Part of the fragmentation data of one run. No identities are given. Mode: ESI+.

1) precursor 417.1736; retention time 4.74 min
top, > 50 %: 417.179
high, 20–50 %: 348.109
mid, 5–20 %: 332.090, 349.116, 374.160, 386.158
low, ≤ 5 %: 256.133, 350.125, 358.166, 385.154, 402.154

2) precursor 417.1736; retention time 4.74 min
top, > 50 %: 348.109
mid, 5–20 %: 256.132, 277.107, 289.072, 305.103, 316.084, 317.092, 332.090, 333.098, 349.116, 358.165, 374.160, 386.160, 402.155

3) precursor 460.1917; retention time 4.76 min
top, > 50 %: 213.102
high, 20–50 %: 442.187
mid, 5–20 %: 185.107, 230.093
low, ≤ 5 %: 414.191, 424.176

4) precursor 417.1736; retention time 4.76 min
top, > 50 %: 417.178
high, 20–50 %: 348.109
mid, 5–20 %: 332.090, 349.116, 374.159, 386.158
low, ≤ 5 %: 214.073, 256.131, 274.088, 333.096, 358.158, 372.156, 385.152, 402.157

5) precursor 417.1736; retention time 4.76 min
top, > 50 %: 348.109
high, 20–50 %: 332.088, 374.159
mid, 5–20 %: 204.050, 256.134, 261.077, 289.073, 305.101, 316.081, 317.088, 333.095, 349.115, 386.161, 402.151

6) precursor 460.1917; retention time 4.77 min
top, > 50 %: 213.102
high, 20–50 %: 442.186
mid, 5–20 %: 185.107, 230.091

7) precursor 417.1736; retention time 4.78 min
top, > 50 %: 417.178
high, 20–50 %: 348.108
mid, 5–20 %: 349.116, 358.168, 386.162
low, ≤ 5 %: 191.075, 215.080, 281.126, 297.144, 316.078, 332.090, 350.126, 374.162, 402.153

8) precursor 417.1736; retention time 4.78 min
top, > 50 %: 348.109
high, 20–50 %: 332.088, 374.160
mid, 5–20 %: 196.110, 256.135, 289.072, 316.080, 317.093, 333.095, 349.115, 358.161, 370.126, 386.159, 417.173

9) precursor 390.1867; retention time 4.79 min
top, > 50 %: 193.072, 322.130, 390.192
mid, 5–20 %: 198.129, 334.129
low, ≤ 5 %: 191.056

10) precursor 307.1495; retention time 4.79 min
top, > 50 %: 289.143
mid, 5–20 %: 175.038, 187.038, 271.132

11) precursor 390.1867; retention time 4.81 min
top, > 50 %: 193.072, 322.130, 390.192
mid, 5–20 %: 198.127, 205.072
low, ≤ 5 %: 69.069, 334.130

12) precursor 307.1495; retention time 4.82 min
top, > 50 %: 289.143
mid, 5–20 %: 175.039, 203.069, 271.133

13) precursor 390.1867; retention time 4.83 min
top, > 50 %: 193.072, 322.129, 390.192
mid, 5–20 %: 198.127, 334.130
low, ≤ 5 %: 162.030, 191.056

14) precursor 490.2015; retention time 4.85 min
top, > 50 %: 213.102
mid, 5–20 %: 185.108, 228.076, 260.103, 454.187, 472.197

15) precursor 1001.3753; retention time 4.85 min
top, > 50 %: 512.189, 1001.390

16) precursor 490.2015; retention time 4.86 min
top, > 50 %: 472.198
mid, 5–20 %: 213.102, 490.207

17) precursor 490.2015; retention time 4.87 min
top, > 50 %: 213.102
high, 20–50 %: 472.196
mid, 5–20 %: 185.107, 228.076, 260.102, 454.186

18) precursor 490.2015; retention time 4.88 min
top, > 50 %: 472.197
mid, 5–20 %: 213.103, 490.208
low, ≤ 5 %: 454.187

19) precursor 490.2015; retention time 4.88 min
top, > 50 %: 213.102
mid, 5–20 %: 185.107, 228.076, 260.102, 454.186, 472.196

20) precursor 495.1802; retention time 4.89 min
top, > 50 %: 415.177, 495.187
high, 20–50 %: 197.107, 225.101, 459.166, 460.174
mid, 5–20 %: 191.082, 200.094, 213.102, 269.128, 330.124, 397.167, 477.175
low, ≤ 5 %: 371.148

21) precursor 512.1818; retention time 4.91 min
top, > 50 %: 512.189
mid, 5–20 %: 217.155
low, ≤ 5 %: 236.077, 247.143, 267.147, 268.148, 385.123, 395.218, 402.169, 458.137, 459.092, 466.288, 494.204, 494.273

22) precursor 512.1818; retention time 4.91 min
top, > 50 %: 512.189
high, 20–50 %: 295.144, 296.145
mid, 5–20 %: 120.082, 217.154, 219.149, 248.150, 250.059, 266.155, 268.151, 394.158, 480.161, 494.180, 494.240

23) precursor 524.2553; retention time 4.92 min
top, > 50 %: 234.113
high, 20–50 %: 107.049, 128.071
mid, 5–20 %: 161.060, 255.136, 273.151

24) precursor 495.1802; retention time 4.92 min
top, > 50 %: 415.176, 495.186
high, 20–50 %: 197.106, 225.102, 397.166, 460.175
mid, 5–20 %: 191.081, 200.093, 269.128, 371.150, 459.164, 477.174
low, ≤ 5 %: 270.098, 287.102

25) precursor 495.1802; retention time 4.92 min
top, > 50 %: 197.107
high, 20–50 %: 191.080
mid, 5–20 %: 200.094, 213.102, 225.101, 241.095, 269.128, 270.100, 287.102, 397.166, 415.177, 460.173
low, ≤ 5 %: 227.117

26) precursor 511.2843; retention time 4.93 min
top, > 50 %: 247.144, 265.155, 346.212
mid, 5–20 %: 72.081, 219.149
low, ≤ 5 %: 120.081

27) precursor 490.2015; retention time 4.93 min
top, > 50 %: 472.198
high, 20–50 %: 213.103
mid, 5–20 %: 228.077, 454.185, 473.196, 479.690, 490.205
low, ≤ 5 %: 260.104, 462.266

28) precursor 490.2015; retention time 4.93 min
top, > 50 %: 213.102
mid, 5–20 %: 185.106, 228.075, 260.102, 454.186, 472.197

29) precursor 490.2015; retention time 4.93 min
top, > 50 %: 185.108
high, 20–50 %: 213.102
mid, 5–20 %: 228.078
low, ≤ 5 %: 56.049, 72.080, 171.148

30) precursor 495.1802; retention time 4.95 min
top, > 50 %: 415.176, 495.186
high, 20–50 %: 191.081, 197.106, 225.104, 397.167, 459.168, 460.174
mid, 5–20 %: 200.094, 269.128, 270.101, 287.102, 369.169, 477.173

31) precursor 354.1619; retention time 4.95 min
top, > 50 %: 57.068, 109.053, 190.050, 310.176, 313.050
high, 20–50 %: 150.090, 236.900, 274.106, 304.089, 344.660
mid, 5–20 %: 42.036, 191.092, 253.128, 308.153

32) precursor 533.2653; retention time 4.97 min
top, > 50 %: 287.136, 386.205
high, 20–50 %: 142.062, 188.068, 340.198
mid, 5–20 %: 120.081, 140.068, 239.138, 241.130, 268.141, 281.119, 387.201, 434.206, 533.272

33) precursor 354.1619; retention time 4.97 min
top, > 50 %: 310.177, 354.167
mid, 5–20 %: 44.049, 152.069, 309.120
low, ≤ 5 %: 311.181

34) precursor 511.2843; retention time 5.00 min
top, > 50 %: 511.292
high, 20–50 %: 313.155
mid, 5–20 %: 247.143, 265.154, 346.212
low, ≤ 5 %: 72.080, 120.081, 171.149, 199.143, 219.149, 301.191

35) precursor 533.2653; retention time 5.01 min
top, > 50 %: 386.204
high, 20–50 %: 142.062, 188.068, 239.136, 287.136
mid, 5–20 %: 72.080, 140.068, 150.052, 309.155, 324.203, 340.197, 385.225, 387.207, 533.271

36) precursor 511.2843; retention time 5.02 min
top, > 50 %: 511.292
high, 20–50 %: 313.155
mid, 5–20 %: 247.144, 265.155, 346.212
low, ≤ 5 %: 120.081, 171.149, 199.144, 219.149, 301.190

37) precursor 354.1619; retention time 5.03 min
top, > 50 %: 310.177
mid, 5–20 %: 152.065, 223.107, 248.095

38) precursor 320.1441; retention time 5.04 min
top, > 50 %: 201.043, 284.128
mid, 5–20 %: 145.052, 158.060, 161.065, 173.111, 200.070, 202.049, 214.049, 215.058, 226.053, 240.067, 241.073, 256.132

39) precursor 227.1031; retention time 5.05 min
top, > 50 %: 227.106
mid, 5–20 %: 107.049, 120.040, 159.118, 168.033, 178.094, 185.117, 195.125, 199.110
low, ≤ 5 %: 70.066, 70.074, 145.002, 176.052, 212.090

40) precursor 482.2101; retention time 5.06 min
top, > 50 %: 283.133, 446.196, 464.205
high, 20–50 %: 136.075, 159.118, 227.106, 237.126, 255.137, 265.123, 418.201, 482.215
mid, 5–20 %: 245.116, 301.144, 436.211

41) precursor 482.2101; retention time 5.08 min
top, > 50 %: 283.133, 446.195, 464.206
high, 20–50 %: 159.117, 227.106, 237.127, 255.137, 301.143, 418.199
mid, 5–20 %: 136.075, 199.112, 245.117, 265.121, 482.214

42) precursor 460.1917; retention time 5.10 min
top, > 50 %: 213.103
high, 20–50 %: 230.093, 442.187
mid, 5–20 %: 185.108

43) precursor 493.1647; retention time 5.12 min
top, > 50 %: 197.107, 225.103, 371.149
mid, 5–20 %: 287.102, 415.140, 416.146, 475.158
low, ≤ 5 %: 270.100

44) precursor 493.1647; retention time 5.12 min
top, > 50 %: 197.107
mid, 5–20 %: 213.103, 225.102, 287.103
low, ≤ 5 %: 147.056, 270.098, 371.148

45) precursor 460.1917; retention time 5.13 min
top, > 50 %: 213.103
high, 20–50 %: 230.093, 442.188
mid, 5–20 %: 185.107

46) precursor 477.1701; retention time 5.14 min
top, > 50 %: 213.102, 271.108
high, 20–50 %: 243.112, 397.165, 459.166
mid, 5–20 %: 185.107, 229.061, 241.060, 369.170, 441.155
low, ≤ 5 %: 431.170

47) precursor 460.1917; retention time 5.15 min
top, > 50 %: 213.103
high, 20–50 %: 442.186
mid, 5–20 %: 185.107, 230.092

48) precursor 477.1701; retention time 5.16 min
top, > 50 %: 213.102, 271.108
high, 20–50 %: 243.112, 369.170, 397.165, 459.165
mid, 5–20 %: 185.107, 229.061, 241.060, 441.154

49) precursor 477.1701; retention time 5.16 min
top, > 50 %: 183.091, 185.107, 243.112
high, 20–50 %: 199.122, 213.102, 225.102
mid, 5–20 %: 171.054, 182.096, 185.070, 197.107, 213.065, 241.061, 271.107, 369.170

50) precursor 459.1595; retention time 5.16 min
top, > 50 %: 442.186, 459.165
mid, 5–20 %: 213.102, 229.060, 271.106
low, ≤ 5 %: 230.092, 397.164, 441.155

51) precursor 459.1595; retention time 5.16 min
top, > 50 %: 213.102
high, 20–50 %: 185.108, 271.107
mid, 5–20 %: 229.061, 230.093, 241.062, 243.112, 369.169, 397.164, 442.187, 459.164
low, ≤ 5 %: 431.167, 441.155

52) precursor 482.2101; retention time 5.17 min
top, > 50 %: 227.106, 283.133, 446.196, 464.206
high, 20–50 %: 159.116, 237.127, 255.138, 265.123, 301.143, 418.200, 482.216
mid, 5–20 %: 136.075, 182.081, 245.116

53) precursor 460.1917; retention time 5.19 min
top, > 50 %: 213.102
high, 20–50 %: 442.187
mid, 5–20 %: 185.108, 230.093

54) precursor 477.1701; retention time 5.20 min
top, > 50 %: 213.102, 271.108
high, 20–50 %: 243.112, 369.171, 397.164, 459.164
mid, 5–20 %: 183.091, 185.108, 229.059, 241.062, 441.157
low, ≤ 5 %: 259.070

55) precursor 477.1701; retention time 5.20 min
top, > 50 %: 183.092, 185.107, 243.112
high, 20–50 %: 197.107, 199.123, 213.102, 225.103
mid, 5–20 %: 182.097, 185.071, 199.049, 213.066, 241.059, 271.108, 369.168

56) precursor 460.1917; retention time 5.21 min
top, > 50 %: 213.102
high, 20–50 %: 442.186
mid, 5–20 %: 185.107, 230.093

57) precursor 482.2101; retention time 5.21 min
top, > 50 %: 283.133, 446.195
high, 20–50 %: 136.075, 159.117, 227.106, 255.138, 265.121, 301.143, 418.201, 436.211, 464.208
mid, 5–20 %: 201.126, 211.149, 237.127

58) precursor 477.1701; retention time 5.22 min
top, > 50 %: 213.102, 271.107
high, 20–50 %: 243.112, 369.168, 397.165, 459.163
mid, 5–20 %: 185.107, 214.106, 229.059, 241.061, 259.073, 413.159, 441.154
low, ≤ 5 %: 431.172

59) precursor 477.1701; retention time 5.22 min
top, > 50 %: 183.091, 185.107, 243.112
high, 20–50 %: 182.096, 225.101
mid, 5–20 %: 167.062, 197.107, 199.050, 199.122, 213.067, 213.102, 244.115, 271.106, 369.168

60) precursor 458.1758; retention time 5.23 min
top, > 50 %: 213.102
high, 20–50 %: 440.171
mid, 5–20 %: 228.078, 458.181

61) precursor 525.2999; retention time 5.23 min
top, > 50 %: 525.306
high, 20–50 %: 265.156
mid, 5–20 %: 261.159, 279.170, 313.154, 360.228
low, ≤ 5 %: 72.081, 86.098, 213.158, 233.165, 315.205, 408.221

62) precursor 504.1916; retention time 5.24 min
top, > 50 %: 460.208, 504.198
high, 20–50 %: 253.155, 297.145
mid, 5–20 %: 185.108, 204.063, 236.154, 245.185, 279.130, 297.102, 323.124, 341.129, 468.200
low, ≤ 5 %: 228.074

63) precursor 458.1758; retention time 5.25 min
top, > 50 %: 213.102, 440.172
mid, 5–20 %: 228.076, 458.182
low, ≤ 5 %: 185.107

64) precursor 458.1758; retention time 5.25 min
top, > 50 %: 213.102
mid, 5–20 %: 185.107, 228.076
low, ≤ 5 %: 440.169

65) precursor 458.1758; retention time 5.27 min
top, > 50 %: 213.102, 440.171
mid, 5–20 %: 228.075, 458.180
low, ≤ 5 %: 185.107

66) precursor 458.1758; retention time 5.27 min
top, > 50 %: 213.102
high, 20–50 %: 228.076
mid, 5–20 %: 185.107, 440.170

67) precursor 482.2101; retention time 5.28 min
top, > 50 %: 227.105, 283.133, 418.200, 446.195, 464.204
high, 20–50 %: 136.075, 159.116, 182.081, 265.118, 301.143, 482.215
mid, 5–20 %: 237.126, 255.136, 257.153

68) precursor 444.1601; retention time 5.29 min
top, > 50 %: 199.087
high, 20–50 %: 228.076, 426.156
low, ≤ 5 %: 171.092, 444.165

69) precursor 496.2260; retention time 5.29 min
top, > 50 %: 196.097, 227.106, 245.117, 283.132, 460.211, 478.222
high, 20–50 %: 150.091, 255.138, 496.232
mid, 5–20 %: 159.117, 199.111, 237.127, 301.143, 432.217

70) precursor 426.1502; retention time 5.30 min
top, > 50 %: 199.086, 426.154
high, 20–50 %: 228.077
mid, 5–20 %: 171.092, 240.077
low, ≤ 5 %: 187.086

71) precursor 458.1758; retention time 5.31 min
top, > 50 %: 185.107
high, 20–50 %: 213.102
mid, 5–20 %: 144.081, 228.077
low, ≤ 5 %: 199.074

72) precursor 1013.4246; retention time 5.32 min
top, > 50 %: 518.214
high, 20–50 %: 297.144, 474.222
mid, 5–20 %: 253.155, 341.134, 519.217
low, ≤ 5 %: 172.072

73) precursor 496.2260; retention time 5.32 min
top, > 50 %: 196.096, 227.106, 283.132, 460.211, 478.222, 496.232
high, 20–50 %: 150.091, 245.117, 255.137
mid, 5–20 %: 159.117, 199.112, 265.122, 301.143, 432.215

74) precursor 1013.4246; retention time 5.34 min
top, > 50 %: 297.146, 518.215
high, 20–50 %: 341.135, 474.224
mid, 5–20 %: 253.156, 519.217
low, ≤ 5 %: 218.078, 323.124

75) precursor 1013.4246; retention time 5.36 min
top, > 50 %: 297.146, 518.214
high, 20–50 %: 474.225
mid, 5–20 %: 253.156, 341.136, 519.217

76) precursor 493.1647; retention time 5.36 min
top, > 50 %: 197.108, 225.101, 371.149, 413.160
high, 20–50 %: 189.065, 287.101, 457.149, 458.158
mid, 5–20 %: 213.101, 303.096, 395.144, 415.141, 416.150, 475.159

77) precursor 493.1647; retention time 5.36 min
top, > 50 %: 197.107
high, 20–50 %: 213.102, 225.100, 287.102
mid, 5–20 %: 56.049, 189.066, 241.098, 270.098, 413.159, 458.156

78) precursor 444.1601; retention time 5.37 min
top, > 50 %: 199.086
high, 20–50 %: 228.075, 426.154
mid, 5–20 %: 171.091
low, ≤ 5 %: 200.089

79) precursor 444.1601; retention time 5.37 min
top, > 50 %: 199.086
high, 20–50 %: 228.076
mid, 5–20 %: 171.090, 240.077

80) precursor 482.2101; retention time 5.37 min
top, > 50 %: 227.105, 257.152, 283.132, 418.200, 446.196, 464.205
high, 20–50 %: 136.075, 159.116, 182.081, 237.126, 245.118, 255.135, 301.143, 420.214

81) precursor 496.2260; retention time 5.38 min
top, > 50 %: 196.096, 283.133, 460.211, 478.223
high, 20–50 %: 150.091, 227.106, 245.117, 255.137, 301.143, 496.232
mid, 5–20 %: 159.117, 199.112, 265.121, 432.215

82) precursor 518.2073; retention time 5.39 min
top, > 50 %: 150.090, 297.146
high, 20–50 %: 159.115, 218.077
mid, 5–20 %: 110.067, 134.103, 135.041, 151.095, 172.073, 186.219, 200.054, 227.104, 343.155, 440.084

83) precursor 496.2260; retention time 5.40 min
top, > 50 %: 196.097, 227.107, 283.133, 460.211, 478.222
high, 20–50 %: 150.091, 245.117, 255.137, 265.122, 301.143, 496.232
mid, 5–20 %: 159.117, 199.112, 432.216

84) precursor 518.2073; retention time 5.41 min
top, > 50 %: 150.091, 297.144
mid, 5–20 %: 66.979, 109.064, 149.050, 159.118, 171.116, 199.113, 227.115, 228.111, 254.097, 301.113, 359.118, 369.123

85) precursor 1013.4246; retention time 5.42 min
top, > 50 %: 518.214
high, 20–50 %: 297.146, 341.136, 474.225
mid, 5–20 %: 253.156, 323.124, 519.217

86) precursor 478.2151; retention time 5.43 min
top, > 50 %: 478.221
high, 20–50 %: 283.132, 460.212
mid, 5–20 %: 119.049, 137.061, 196.098, 199.112, 227.106, 269.116, 432.208
low, ≤ 5 %: 209.091, 265.117, 381.132, 406.233

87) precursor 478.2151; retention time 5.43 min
top, > 50 %: 150.091, 227.106, 255.139, 283.133
high, 20–50 %: 196.095, 199.110, 237.128, 241.117, 460.210, 478.215
mid, 5–20 %: 203.107, 210.106, 217.122, 351.094

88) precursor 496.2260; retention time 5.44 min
top, > 50 %: 196.096, 283.133, 460.211, 478.222, 496.233
high, 20–50 %: 150.091, 159.117, 227.107, 245.116, 255.138, 265.122, 301.143
mid, 5–20 %: 199.112, 237.128

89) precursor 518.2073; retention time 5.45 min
top, > 50 %: 297.146
high, 20–50 %: 253.156, 341.135, 518.215
mid, 5–20 %: 323.122, 474.224
low, ≤ 5 %: 172.073, 218.079

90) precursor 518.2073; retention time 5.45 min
top, > 50 %: 150.091, 297.145
mid, 5–20 %: 93.072, 159.118, 163.035, 172.073, 186.219, 212.125, 241.122, 242.126, 253.143, 254.040, 323.122, 343.206

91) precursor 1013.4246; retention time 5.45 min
top, > 50 %: 297.146, 518.214
high, 20–50 %: 474.224
mid, 5–20 %: 235.145, 253.156, 323.122, 341.134, 519.220

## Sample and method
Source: Penicillium atrosanguineum
Instrument: 6545 Q-TOF LC/MS
Preparation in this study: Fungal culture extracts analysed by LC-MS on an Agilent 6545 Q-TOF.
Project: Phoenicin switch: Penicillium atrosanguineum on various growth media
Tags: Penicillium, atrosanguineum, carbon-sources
